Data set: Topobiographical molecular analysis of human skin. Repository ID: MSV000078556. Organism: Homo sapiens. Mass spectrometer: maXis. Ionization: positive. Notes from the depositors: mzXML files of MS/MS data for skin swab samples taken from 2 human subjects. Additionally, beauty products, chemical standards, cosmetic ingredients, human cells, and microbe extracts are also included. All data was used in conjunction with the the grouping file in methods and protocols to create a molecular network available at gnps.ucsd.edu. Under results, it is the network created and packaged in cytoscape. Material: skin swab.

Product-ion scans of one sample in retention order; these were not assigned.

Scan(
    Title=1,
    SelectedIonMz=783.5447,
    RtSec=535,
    msms=[(781.5935,456),(781.0931,713),(780.5921,497),(772.0836,46),(367.1402,69),(366.1357,244),(365.1342,999),(233.1723,33),(231.1941,46),(175.1312,36),(173.1508,103),(117.0891,40),(115.1093,48)]
)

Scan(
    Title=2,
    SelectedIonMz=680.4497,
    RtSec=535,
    msms=[(665.4573,196),(664.4560,546),(663.4515,993),(611.4219,100),(608.3911,87),(607.3934,72),(505.3983,55),(496.2635,132),(495.2601,81),(440.2076,115),(439.2013,551),(384.1438,121),(383.1380,406),(367.1414,74),(366.1364,193),(365.1342,999),(363.1683,70),(339.1015,104),(338.1068,183),(337.1015,491),(328.0812,81),(327.0733,268),(289.2415,55),(265.1367,55),(263.1076,66),(261.1069,374),(251.0452,60),(202.0988,60)]
)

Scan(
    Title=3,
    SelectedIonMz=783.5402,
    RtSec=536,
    msms=[(781.5974,481),(781.0941,897),(780.5926,731),(772.5814,39),(367.1339,50),(366.1377,333),(365.1340,999),(233.1741,45),(231.1964,85),(175.1308,68),(174.1532,44),(173.1517,129),(117.0898,82),(115.1099,103)]
)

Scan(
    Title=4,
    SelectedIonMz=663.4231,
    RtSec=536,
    msms=[(661.4688,496),(661.2453,185),(608.3996,577),(607.3894,755),(551.3762,163),(542.3844,207),(505.3804,163),(458.3987,207),(441.1974,281),(440.2057,281),(439.2044,999),(384.1409,229),(383.1377,947),(378.2265,170),(367.2871,170),(366.1411,259),(366.1145,163),(365.1316,266),(328.0731,237),(327.0755,925),(321.2068,178),(319.2181,178),(283.2559,355),(282.2746,170),(269.2552,178),(251.0444,303),(153.0871,185),(153.0207,178)]
)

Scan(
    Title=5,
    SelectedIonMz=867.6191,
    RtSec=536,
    msms=[(864.6426,391),(863.7187,376),(859.6433,376),(785.5450,347),(694.3594,362),(677.4890,391),(585.3282,318),(540.4045,347),(523.3846,318),(449.3620,376),(443.1191,333),(441.2974,579),(424.3042,318),(417.3330,434),(366.1307,550),(365.1354,999),(361.2652,318),(337.0965,347),(290.2398,391),(283.1672,608),(257.1945,304),(255.2374,304),(233.1707,347),(231.1925,579),(175.1316,608),(175.0178,304),(117.0883,724),(115.1108,637)]
)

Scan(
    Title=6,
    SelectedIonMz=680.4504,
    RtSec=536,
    msms=[(665.4575,150),(664.4526,549),(663.4508,999),(608.3931,71),(607.3862,223),(551.3134,38),(496.2662,84),(495.2622,213),(442.3026,39),(441.2065,58),(440.2056,102),(439.2015,397),(385.1447,46),(384.1412,67),(383.1383,317),(367.1391,51),(366.1342,255),(365.1327,871),(338.1039,119),(337.1018,378),(328.0753,47),(327.0757,357),(308.1089,37),(307.1118,40),(262.1138,43),(261.1063,335),(251.0479,95),(199.1262,63)]
)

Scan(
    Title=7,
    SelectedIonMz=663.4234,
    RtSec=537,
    msms=[(661.5117,135),(660.4655,121),(608.3983,439),(607.3849,738),(551.3201,386),(495.2676,188),(440.2002,150),(439.2038,328),(383.1367,999),(366.1343,179),(365.1354,270),(359.2419,116),(348.2338,130),(343.1474,121),(328.0800,294),(327.0756,941),(325.1993,116),(323.2906,183),(323.1869,154),(307.1077,367),(283.1801,125),(272.7000,116),(269.2386,111),(251.0478,362),(247.1297,125),(205.0770,111),(183.0912,111),(182.0623,121)]
)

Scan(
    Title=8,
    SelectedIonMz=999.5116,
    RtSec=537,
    msms=[(686.4360,42),(685.4325,149),(339.1103,61),(338.1059,139),(337.1022,999)]
)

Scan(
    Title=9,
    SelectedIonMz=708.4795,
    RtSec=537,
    msms=[(706.4617,38),(705.5493,53),(664.4526,162),(663.4487,301),(612.4256,38),(607.3906,53),(496.2675,64),(495.2556,53),(485.4012,37),(440.2051,102),(439.1992,118),(386.3442,37),(383.1360,264),(367.1314,86),(366.1354,319),(365.1347,999),(338.1044,48),(327.0705,112),(261.1069,59),(251.0502,35),(247.1271,38),(218.0803,37),(209.1209,35),(175.0122,35),(163.0769,35),(155.1081,38),(154.0971,43),(151.1033,37)]
)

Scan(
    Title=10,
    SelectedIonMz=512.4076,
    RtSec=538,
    msms=[(212.1334,193),(211.1305,999),(195.1373,34),(194.1207,41),(193.1208,234),(177.0856,39),(175.1091,96),(165.1265,40),(133.0977,39),(119.0835,45),(105.0684,50),(101.0582,87),(99.0417,74)]
)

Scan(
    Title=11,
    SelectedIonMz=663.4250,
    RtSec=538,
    msms=[(661.4951,112),(661.4543,84),(608.3914,186),(607.3866,462),(551.4171,71),(551.3264,168),(495.2564,109),(442.3088,105),(439.2007,472),(425.3459,71),(384.1452,140),(383.1378,999),(377.2327,74),(365.1373,158),(363.2510,81),(349.1544,71),(329.0858,112),(328.0788,251),(327.0753,605),(321.1634,84),(283.2636,96),(269.2476,74),(252.0546,130),(251.0459,202),(151.1130,78),(118.0919,74),(117.0894,84),(107.0812,74)]
)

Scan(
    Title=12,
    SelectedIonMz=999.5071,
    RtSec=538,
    msms=[(997.6917,30),(686.4373,56),(685.4269,159),(505.3813,37),(339.1047,39),(338.1049,220),(337.1957,50),(337.1015,999)]
)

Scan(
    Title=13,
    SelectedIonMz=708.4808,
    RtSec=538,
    msms=[(705.4820,44),(665.4592,49),(664.4566,124),(663.4468,290),(495.2594,82),(469.3381,40),(442.3066,39),(440.2016,112),(439.2025,196),(384.1379,59),(383.1368,213),(367.1331,62),(366.1374,292),(365.1329,999),(337.1001,84),(327.0729,124),(307.1060,55),(295.1527,44),(270.2496,40),(216.1380,39),(211.1544,39),(195.0942,39),(192.9508,39),(185.1510,39),(151.0739,45),(149.0331,37),(145.0983,37),(110.0997,39)]
)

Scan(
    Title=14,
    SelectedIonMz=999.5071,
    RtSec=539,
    msms=[(686.4399,93),(685.4366,116),(339.1075,41),(338.1068,238),(337.1023,999)]
)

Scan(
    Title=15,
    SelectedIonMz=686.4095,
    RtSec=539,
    msms=[(683.4985,595),(679.9540,552),(673.5355,616),(666.4633,723),(665.4514,701),(653.4713,531),(563.4107,531),(442.2141,765),(441.2119,489),(402.2358,574),(398.0163,552),(385.1440,999),(384.2549,531),(366.1637,468),(358.3423,574),(291.2271,468),(290.7140,574),(261.7059,468),(261.1053,468),(243.1859,531),(225.1481,489),(177.1255,531),(163.1507,468),(157.1185,552),(145.0973,595),(139.0770,595),(121.0639,468),(117.0938,637)]
)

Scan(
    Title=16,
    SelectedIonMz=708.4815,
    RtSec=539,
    msms=[(665.4585,46),(664.4491,256),(663.4470,364),(496.2656,82),(495.2618,210),(439.1967,190),(411.3630,38),(384.1384,143),(383.1397,142),(380.2706,39),(367.1367,53),(366.1349,273),(365.1327,999),(363.1682,61),(337.1023,61),(328.0770,58),(327.0753,142),(295.1990,38),(269.2487,38),(263.1139,39),(252.0518,39),(237.1073,39),(173.1579,38),(171.0946,39),(153.0895,41),(151.1132,43),(148.1245,44),(101.9637,39)]
)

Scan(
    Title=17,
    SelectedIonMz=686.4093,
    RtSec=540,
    msms=[(684.6170,666),(676.4236,611),(666.4598,999),(665.4612,749),(647.4836,611),(517.3755,722),(449.2043,583),(431.2430,611),(408.3279,722),(365.2288,583),(348.7690,611),(328.0760,694),(322.1198,639),(309.1714,666),(305.1017,666),(273.2162,777),(272.2148,666),(267.1705,611),(267.1477,583),(231.1966,666),(198.1193,722),(184.1045,583),(149.1014,666),(149.0577,639),(145.0460,722),(133.0915,889),(115.1103,583),(111.1152,639)]
)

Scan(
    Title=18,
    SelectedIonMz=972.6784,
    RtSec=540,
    msms=[(970.7430,120),(969.7190,124),(968.7952,87),(968.7192,141),(956.2292,87),(899.5919,87),(712.3870,87),(685.4300,129),(497.2656,112),(337.1001,178),(336.9888,87),(309.1253,153),(287.0951,104),(285.1950,112),(259.0920,83),(255.2263,91),(253.2118,100),(251.1407,91),(228.2006,232),(227.1982,999),(223.2045,95),(223.0026,91),(215.1897,112),(199.1777,104),(172.8468,87),(171.0974,95),(159.1030,100),(112.0854,91)]
)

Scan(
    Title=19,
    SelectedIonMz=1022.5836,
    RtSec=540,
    msms=[(1020.6899,40),(1019.6924,44),(686.4462,50),(685.4384,141),(664.4573,126),(663.4524,428),(607.3906,33),(551.3281,76),(497.2657,35),(496.2659,134),(495.2635,237),(439.1994,62),(383.1393,48),(366.1380,92),(365.1354,999),(343.1513,57),(163.0715,40),(105.0322,44)]
)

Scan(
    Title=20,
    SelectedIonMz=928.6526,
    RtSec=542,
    msms=[(926.7035,100),(926.1846,127),(925.7015,155),(787.0626,48),(735.5541,56),(685.4221,69),(616.4554,50),(515.3060,56),(375.2704,61),(371.0955,48),(366.1409,71),(365.1355,117),(344.1503,50),(310.2767,48),(289.2379,56),(270.2239,63),(269.7077,50),(268.1656,48),(263.1186,94),(262.1103,157),(261.1081,242),(228.1997,236),(227.1991,999),(199.1669,48),(173.1474,67),(161.0952,48),(155.1059,46),(143.1034,52)]
)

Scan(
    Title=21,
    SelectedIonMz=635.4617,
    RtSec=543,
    msms=[(633.5089,439),(633.4935,394),(633.4310,333),(632.9869,303),(632.4170,212),(629.9641,348),(629.4548,583),(628.4774,394),(627.9843,454),(627.4765,878),(626.9701,999),(487.3095,288),(409.3780,242),(369.2597,250),(365.1339,356),(337.1010,484),(325.2007,409),(313.1940,295),(270.2146,227),(261.1152,219),(233.1724,212),(231.1900,265),(201.1644,212),(183.1480,212),(175.1302,272),(173.1518,900),(115.1093,439),(115.0761,394)]
)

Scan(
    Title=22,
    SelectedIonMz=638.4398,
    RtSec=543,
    msms=[(636.5641,84),(636.4867,448),(635.9894,991),(635.4867,999),(629.9415,109),(629.4498,318),(627.9749,125),(627.4789,139),(626.9773,173),(605.4601,58),(598.4458,54),(576.5113,56),(563.4537,54),(384.2903,54),(365.1348,105),(337.1062,86),(325.1985,70),(301.2212,62),(270.2183,92),(269.7177,88),(257.1945,58),(234.1716,58),(231.1921,101),(175.1378,54),(173.1538,173),(133.1006,54),(117.0902,99),(115.1096,94)]
)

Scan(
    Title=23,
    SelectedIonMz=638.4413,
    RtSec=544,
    msms=[(636.5457,49),(636.4907,446),(635.9901,706),(635.4883,999),(630.4573,43),(629.9555,100),(629.4512,82),(627.9890,63),(627.4719,377),(626.9738,324),(621.4205,42),(414.8256,73),(365.1305,48),(359.2577,49),(338.1057,54),(327.7524,51),(298.7403,45),(289.2332,47),(269.7130,102),(243.1723,51),(233.1733,64),(231.1937,82),(176.1375,54),(175.1297,57),(173.1517,219),(157.1206,45),(117.0882,76),(115.1093,88)]
)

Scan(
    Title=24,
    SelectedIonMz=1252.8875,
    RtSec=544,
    msms=[(1247.9066,666),(1235.8840,694),(1211.5834,583),(950.5445,638),(943.7894,638),(757.5710,611),(732.5327,666),(721.2953,583),(688.5147,583),(684.6389,583),(666.4344,694),(656.4993,555),(617.4408,527),(615.4318,527),(576.5140,805),(557.4620,583),(539.1805,527),(531.1547,611),(447.2385,527),(389.2442,611),(365.1323,999),(307.2655,555),(283.2743,555),(177.0860,555),(173.1492,916),(154.0924,555),(135.0020,583),(115.1124,611)]
)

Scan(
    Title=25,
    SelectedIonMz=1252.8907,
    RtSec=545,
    msms=[(1250.9377,595),(1235.9304,468),(984.6068,510),(670.5470,468),(654.2499,468),(617.5349,510),(597.4250,489),(592.4622,574),(573.4603,553),(541.3896,468),(485.6959,510),(474.8947,510),(337.1114,616),(333.1748,510),(317.1684,446),(301.2281,553),(253.1075,446),(249.2319,553),(245.1527,489),(239.2278,446),(231.1906,999),(201.1560,510),(173.1511,893),(145.0700,531),(117.0911,850),(116.1171,489),(115.1093,957),(101.0964,531)]
)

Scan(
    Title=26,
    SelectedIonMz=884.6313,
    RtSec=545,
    msms=[(881.6949,73),(689.4229,46),(666.3525,34),(641.4421,39),(630.4722,40),(599.3120,34),(546.4271,44),(546.2810,33),(545.4222,84),(477.3051,41),(447.3227,33),(399.3148,39),(370.2347,33),(367.1654,36),(365.1290,43),(356.2157,34),(281.2455,52),(255.2302,133),(238.9664,37),(229.2051,37),(228.2013,195),(227.1988,999),(223.1481,43),(199.1684,77),(175.1257,31),(173.0246,33),(141.1080,36),(125.0915,31)]
)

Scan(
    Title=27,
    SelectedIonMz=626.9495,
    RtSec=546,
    msms=[(624.5269,473),(619.7963,214),(541.4116,275),(485.3446,267),(429.2780,221),(405.3222,259),(385.8046,214),(357.2821,320),(356.7734,221),(349.2481,244),(347.2764,259),(309.2763,206),(307.2412,236),(299.2505,366),(298.7432,389),(289.2755,214),(289.2339,396),(281.2445,290),(272.1985,564),(243.1746,503),(233.1743,473),(231.1910,541),(214.1542,229),(204.1674,221),(173.1511,999),(117.0894,290),(116.1117,244),(115.1087,412)]
)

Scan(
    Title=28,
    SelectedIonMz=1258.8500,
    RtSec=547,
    msms=[(1256.9614,155),(1255.9651,659),(1255.8831,116),(1254.9581,999),(1253.9491,495),(1071.9232,103),(953.3793,90),(776.9341,90),(733.5776,108),(691.5130,90),(625.5301,95),(481.3506,142),(462.8967,90),(459.4129,90),(440.7289,95),(349.2260,125),(337.1021,99),(310.3192,99),(307.1996,99),(251.1913,116),(235.1647,95),(223.0948,90),(196.1014,108),(173.1537,86),(129.9860,103),(115.1125,95),(107.9680,112),(97.1066,134)]
)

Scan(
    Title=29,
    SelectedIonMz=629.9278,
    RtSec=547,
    msms=[(627.9779,359),(627.4731,999),(626.9772,959),(626.8009,178),(411.3541,201),(357.2775,182),(356.7807,166),(345.2102,154),(331.2344,162),(327.7599,178),(301.2145,249),(299.2396,197),(298.7397,229),(289.2350,166),(283.2569,162),(273.1986,162),(272.1955,261),(270.2164,182),(269.7179,205),(241.1989,154),(231.1934,446),(214.1519,154),(212.1779,178),(175.1311,186),(174.1561,205),(173.1514,880),(117.0898,348),(115.1117,450)]
)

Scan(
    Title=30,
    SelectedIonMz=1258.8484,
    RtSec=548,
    msms=[(1256.9557,335),(1255.9480,478),(1255.8669,87),(1254.9532,999),(1253.9517,361),(1214.7772,87),(1121.8450,104),(1082.4816,96),(967.5821,96),(714.5916,100),(576.4117,87),(566.7580,87),(483.2938,87),(421.7018,104),(365.1342,104),(359.1941,87),(339.1788,122),(305.9639,83),(305.1368,87),(254.9360,83),(233.9134,87),(233.0749,100),(232.2015,87),(231.1908,91),(172.8679,83),(150.0985,87),(107.9681,87),(101.0964,83)]
)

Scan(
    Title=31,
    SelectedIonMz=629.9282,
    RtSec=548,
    msms=[(628.3687,185),(627.9768,344),(627.4752,736),(626.9747,999),(443.8524,196),(412.3631,144),(371.2342,141),(356.7806,233),(337.1062,141),(330.2400,159),(328.2570,289),(301.2184,137),(299.2408,263),(298.7380,285),(291.2176,233),(289.2325,133),(283.2621,289),(272.1932,363),(269.7183,340),(251.1844,189),(243.1755,174),(241.2001,248),(233.1709,207),(231.1918,381),(175.1303,248),(173.1523,792),(117.0892,174),(115.1102,278)]
)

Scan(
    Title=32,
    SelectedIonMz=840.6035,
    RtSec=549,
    msms=[(837.5751,86),(825.6061,52),(822.3263,50),(744.5842,63),(708.8672,56),(548.4714,47),(512.8718,47),(425.2195,63),(388.2052,65),(365.1294,106),(353.2422,47),(272.2015,52),(267.1531,54),(256.2367,62),(255.2263,129),(237.1564,54),(233.1725,50),(228.2010,140),(227.1987,999),(214.1670,45),(201.0768,47),(200.1729,71),(199.1663,163),(179.1050,45),(177.1123,50),(151.1059,45),(107.0834,45),(97.0672,56)]
)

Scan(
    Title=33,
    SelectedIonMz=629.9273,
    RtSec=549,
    msms=[(627.9742,417),(627.4720,999),(626.9736,821),(480.3979,161),(474.3528,131),(412.3685,148),(411.3593,191),(385.7962,128),(371.2335,250),(356.7839,187),(327.7585,250),(301.2160,312),(299.2391,135),(291.2191,151),(283.2632,181),(272.1954,348),(270.2188,286),(269.7164,276),(251.1806,197),(243.1734,145),(233.1723,243),(231.1938,605),(214.1551,230),(175.1299,237),(174.1566,141),(173.1523,634),(117.0893,187),(115.1103,273)]
)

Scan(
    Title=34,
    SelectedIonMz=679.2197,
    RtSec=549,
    msms=[(665.4644,39),(664.4504,70),(663.4485,98),(439.1929,51),(401.2436,31),(375.6749,37),(367.1386,45),(366.1373,237),(365.1336,999),(338.1061,113),(337.1013,595),(328.0737,33),(303.2187,31),(290.1347,31),(283.2668,50),(280.1973,33),(270.0246,31),(209.1200,35),(157.0407,33),(121.0618,36),(98.1022,37),(97.0614,31)]
)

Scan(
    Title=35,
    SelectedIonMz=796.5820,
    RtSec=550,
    msms=[(794.6630,42),(793.6486,69),(793.5997,56),(700.5577,48),(485.3613,120),(417.3029,53),(382.1026,44),(366.1360,55),(365.1280,196),(338.0999,46),(337.1016,117),(323.3373,51),(309.2786,88),(298.7394,46),(269.7174,86),(269.2409,56),(233.2018,48),(231.1980,76),(229.1632,48),(228.2032,180),(227.1979,999),(214.1524,44),(199.1673,41),(191.1683,44),(185.1280,41),(184.1015,42),(173.1490,41),(115.1088,74)]
)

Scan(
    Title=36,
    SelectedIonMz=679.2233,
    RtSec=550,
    msms=[(677.5031,43),(677.4642,53),(664.4492,50),(663.4522,53),(662.6052,53),(641.4362,34),(618.4384,34),(541.3518,36),(494.3696,31),(477.3015,50),(439.1970,37),(370.2686,31),(368.1380,36),(367.1331,55),(366.1373,320),(365.1332,999),(338.1049,87),(337.1012,597),(336.1093,33),(327.0732,53),(319.2249,37),(296.2245,45),(295.1613,34),(262.1118,47),(199.1670,31),(165.0532,34),(117.0873,34),(113.0736,33)]
)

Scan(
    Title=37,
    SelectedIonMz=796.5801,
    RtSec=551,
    msms=[(793.5563,49),(479.3747,32),(365.1344,37),(337.1027,53),(255.2278,42),(231.1945,43),(228.2000,161),(227.1982,999),(199.1696,35),(173.1539,31)]
)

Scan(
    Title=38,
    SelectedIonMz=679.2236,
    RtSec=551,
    msms=[(677.5031,37),(677.4523,40),(676.5209,50),(675.6100,33),(665.5406,45),(663.4655,41),(439.2020,88),(421.3786,34),(383.1334,41),(368.7630,37),(367.1298,51),(366.1367,238),(365.1328,999),(345.2356,36),(343.2326,33),(338.1067,99),(337.1016,494),(328.8736,34),(327.0728,54),(283.2608,39),(261.1073,43),(255.2356,51),(242.2128,33),(233.0753,45),(199.1644,45),(161.0599,36),(141.1102,37),(119.0815,36)]
)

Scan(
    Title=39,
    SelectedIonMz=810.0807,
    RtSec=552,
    msms=[(808.5367,97),(808.1071,77),(807.6255,55),(807.5536,69),(807.4891,57),(806.6163,103),(803.5740,55),(801.5894,67),(781.6166,52),(469.4893,50),(469.3297,101),(466.3715,59),(465.3658,107),(366.1386,224),(365.1335,999),(337.1036,182),(294.2364,50),(285.2718,50),(284.2668,69),(283.2589,268),(255.2289,81),(234.1713,50),(227.1975,89),(213.1410,61),(194.1320,61),(177.1201,52),(163.0782,81),(118.1006,52)]
)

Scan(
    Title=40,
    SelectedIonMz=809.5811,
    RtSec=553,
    msms=[(807.5328,66),(806.5580,45),(802.5839,37),(725.5865,37),(589.4966,36),(513.3046,36),(469.3695,49),(423.3157,34),(366.1362,218),(365.1346,999),(361.1857,45),(360.1713,81),(344.1559,40),(337.1014,41),(327.2895,38),(289.2289,71),(284.2646,53),(283.2625,167),(274.1767,60),(239.2309,36),(231.1918,118),(227.1982,62),(185.1391,34),(158.1265,63),(157.1206,48),(127.1433,41),(117.0890,59),(115.1077,56)]
)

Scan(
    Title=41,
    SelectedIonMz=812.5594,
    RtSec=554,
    msms=[(810.7061,61),(810.6083,247),(810.5474,42),(810.1158,501),(809.6835,162),(809.6122,266),(809.5302,59),(809.2835,42),(808.6752,69),(808.4975,45),(603.9692,39),(596.4633,38),(484.3736,35),(469.3203,69),(372.2420,36),(366.1374,363),(365.1337,999),(356.7825,55),(337.1013,95),(310.1370,38),(283.2610,85),(275.1916,36),(231.1936,55),(175.1321,65),(173.1514,69),(117.0910,59),(115.1083,36),(106.0737,39)]
)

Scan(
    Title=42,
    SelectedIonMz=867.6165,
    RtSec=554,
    msms=[(865.7170,662),(864.7105,456),(864.2510,397),(863.6120,382),(857.6008,397),(531.3959,441),(525.2560,367),(468.4439,382),(407.2921,456),(366.1350,456),(365.1357,470),(337.1018,558),(323.1019,382),(311.2122,529),(309.2702,764),(281.2448,662),(269.2469,662),(258.1712,382),(255.2310,500),(243.1460,382),(175.1293,881),(173.1533,999),(159.1357,367),(145.1203,441),(133.0824,588),(117.0898,529),(115.1101,514),(101.0984,367)]
)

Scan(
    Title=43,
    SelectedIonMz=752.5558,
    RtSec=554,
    msms=[(750.6465,190),(750.5472,52),(749.6154,55),(749.5068,55),(749.4534,46),(748.6547,39),(735.5736,44),(498.3261,39),(411.3675,50),(380.9500,38),(366.1384,56),(365.1368,178),(359.2753,50),(338.1009,50),(337.1033,52),(322.7341,38),(315.1924,41),(283.2579,52),(269.7180,38),(269.2415,49),(255.2285,129),(228.2016,181),(227.1991,999),(199.1672,141),(184.0992,38),(175.1328,68),(152.1147,44),(95.0855,39)]
)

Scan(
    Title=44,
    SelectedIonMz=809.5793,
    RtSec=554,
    msms=[(807.5397,59),(806.6619,41),(469.3173,32),(367.1346,38),(366.1350,169),(365.1347,999),(337.1017,48),(284.2608,60),(283.2622,255),(255.2280,47),(233.1729,47),(231.1902,40),(227.1983,32),(175.1304,77),(173.1534,104),(163.0733,40),(117.0909,35),(115.1098,57)]
)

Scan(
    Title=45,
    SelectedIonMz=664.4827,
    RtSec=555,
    msms=[(662.5785,341),(662.5355,329),(662.4406,375),(661.6136,318),(661.5388,500),(661.4639,295),(656.5020,919),(655.9936,624),(495.2668,522),(415.3255,295),(395.3763,420),(365.1353,999),(325.1972,783),(321.1110,329),(303.2143,284),(298.7353,556),(297.2801,363),(283.2691,284),(271.1847,408),(270.2466,522),(269.2449,726),(261.1074,408),(253.2104,284),(248.1786,284),(233.1696,534),(173.1536,522),(117.0907,692),(115.1103,488)]
)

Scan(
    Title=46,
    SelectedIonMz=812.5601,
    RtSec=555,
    msms=[(810.7475,31),(810.6198,314),(810.1157,378),(809.6134,413),(808.6929,44),(804.5625,36),(469.3300,60),(429.2762,31),(367.1425,36),(366.1375,394),(365.1342,999),(327.2501,40),(285.2623,36),(283.2594,117),(255.2270,67),(243.0965,38),(231.1913,83),(175.1322,42),(173.1526,101),(117.0870,55),(115.1092,43)]
)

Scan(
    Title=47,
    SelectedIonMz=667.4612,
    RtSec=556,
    msms=[(665.9575,41),(665.5123,404),(665.3774,36),(665.1518,43),(665.0108,734),(664.5090,999),(659.4697,71),(658.4700,71),(658.0096,38),(657.4874,45),(656.9962,66),(656.4975,111),(655.9934,172),(634.5569,37),(427.3130,45),(369.2614,41),(365.1321,153),(325.1945,104),(302.2537,42),(270.2142,51),(269.7199,51),(233.1703,87),(231.1908,34),(175.1328,82),(173.1517,76),(159.1356,43),(117.0872,71),(115.1116,80)]
)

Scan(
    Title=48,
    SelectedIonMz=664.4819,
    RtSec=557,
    msms=[(662.5874,186),(661.5035,129),(658.9788,137),(658.4712,181),(657.4986,175),(656.9938,353),(656.4976,999),(655.9965,786),(385.8028,120),(371.2352,137),(366.1330,107),(365.1353,271),(356.7812,123),(299.2390,129),(298.7359,194),(269.7180,126),(269.2424,225),(233.1703,367),(231.1940,164),(175.1313,189),(174.1545,170),(173.1529,651),(117.0901,312),(116.1099,110),(115.1105,832)]
)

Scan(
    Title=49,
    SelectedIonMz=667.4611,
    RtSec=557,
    msms=[(665.5094,466),(665.0109,680),(664.5098,999),(659.4736,35),(658.4728,30),(657.5045,39),(656.9961,47),(656.4976,150),(655.9929,106),(365.1331,51),(325.1924,37),(269.7185,35),(233.1726,103),(231.1950,37),(173.1529,115),(157.1205,34),(117.0893,55),(115.1096,98)]
)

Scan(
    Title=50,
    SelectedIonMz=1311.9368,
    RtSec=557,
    msms=[(1292.0092,750),(1285.4642,821),(1063.7166,750),(1007.6535,750),(978.7942,892),(773.5564,999),(729.9036,750),(718.4915,750),(678.4828,856),(632.3002,750),(571.3860,785),(550.2796,750),(539.2404,750),(523.1481,714),(471.3612,892),(431.1932,714),(429.3251,714),(309.2831,999),(270.2861,714),(267.1118,999),(252.9176,750),(173.1522,785),(141.1102,856),(121.1121,999),(117.0887,785),(115.1114,785),(107.9658,750),(105.0666,821)]
)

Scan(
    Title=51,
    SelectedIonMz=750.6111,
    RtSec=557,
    msms=[(748.6481,243),(709.5292,124),(629.4139,129),(470.3215,174),(368.9426,124),(365.2818,139),(365.1352,452),(343.9034,149),(343.0301,134),(335.0752,129),(329.0757,134),(313.2502,124),(309.2752,124),(286.2803,129),(285.2620,124),(283.2617,999),(269.2517,154),(267.1573,179),(261.2115,134),(255.2263,353),(241.1565,134),(233.1729,184),(228.2024,139),(227.1987,308),(177.1097,124),(149.0632,124),(131.0716,119),(125.1003,129)]
)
